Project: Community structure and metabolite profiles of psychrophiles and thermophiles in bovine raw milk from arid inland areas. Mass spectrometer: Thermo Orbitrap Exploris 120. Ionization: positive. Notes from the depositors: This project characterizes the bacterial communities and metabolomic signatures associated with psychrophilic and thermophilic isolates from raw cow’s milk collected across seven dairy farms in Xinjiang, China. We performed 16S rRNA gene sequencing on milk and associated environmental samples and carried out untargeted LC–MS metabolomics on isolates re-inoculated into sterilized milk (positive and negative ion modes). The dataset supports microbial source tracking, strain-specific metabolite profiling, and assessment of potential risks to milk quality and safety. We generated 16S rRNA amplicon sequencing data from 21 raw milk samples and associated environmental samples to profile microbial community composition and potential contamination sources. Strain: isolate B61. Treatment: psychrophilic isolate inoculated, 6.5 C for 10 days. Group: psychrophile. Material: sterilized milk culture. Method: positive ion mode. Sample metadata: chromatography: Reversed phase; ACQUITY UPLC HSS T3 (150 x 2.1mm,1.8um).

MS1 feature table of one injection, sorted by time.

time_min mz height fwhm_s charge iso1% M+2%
0.78 487.013 2.4e5 2 - - -
0.78 387.088 2.2e5 2 - - -
0.78 517.055 1.7e5 2 - - -
0.78 505.024 1.6e5 2 - - -
0.78 455.075 1.4e5 2 - - -
0.78 585.042 1.2e5 2 - - -
0.78 599.998 1.2e5 2 1 41 -
0.78 554.999 1.1e5 1 - - -
0.78 489.014 7.2e4 2 - - -
0.78 303.884 6.4e4 3 - - -
0.78 163.941 6.3e4 3 - - -
0.78 495.063 5.9e4 1 - - -
0.79 465.030 3.8e5 2 1 21 25
0.79 843.197 2.4e5 2 1 27 -
0.79 112.018 2.0e5 3 - - -
0.79 452.138 1.6e5 2 - - -
0.79 197.033 1.2e5 2 - - -
0.79 262.084 1.2e5 2 - - -
0.79 161.970 8.0e4 3 - - -
0.79 101.509 7.7e4 3 - - -
0.79 847.140 7.4e4 1 - - -
0.79 140.996 7.0e4 3 - - -
0.79 232.066 7.0e4 2 - - -
0.79 418.017 6.2e4 2 - - -
0.79 272.065 6.2e4 2 - - -
0.79 170.081 6.2e4 4 - - -
0.79 783.122 5.7e4 1 - - -
0.79 211.100 5.6e4 3 - - -
0.79 136.048 5.3e4 1 - - -
0.79 163.965 5.2e4 1 - - -
0.79 176.014 4.2e4 3 - - -
0.79 246.110 3.7e5 1 - - -
0.79 199.025 3.0e5 2 2 13 -
0.79 427.077 2.9e5 3 - - -
0.79 464.023 2.8e5 2 - - -
0.79 411.099 2.3e5 3 1 35 -
0.79 280.052 2.1e5 2 - - -
0.79 448.167 1.9e5 2 - - -
0.79 525.167 1.9e5 1 2 58 -
0.79 869.276 1.9e5 2 1 39 -
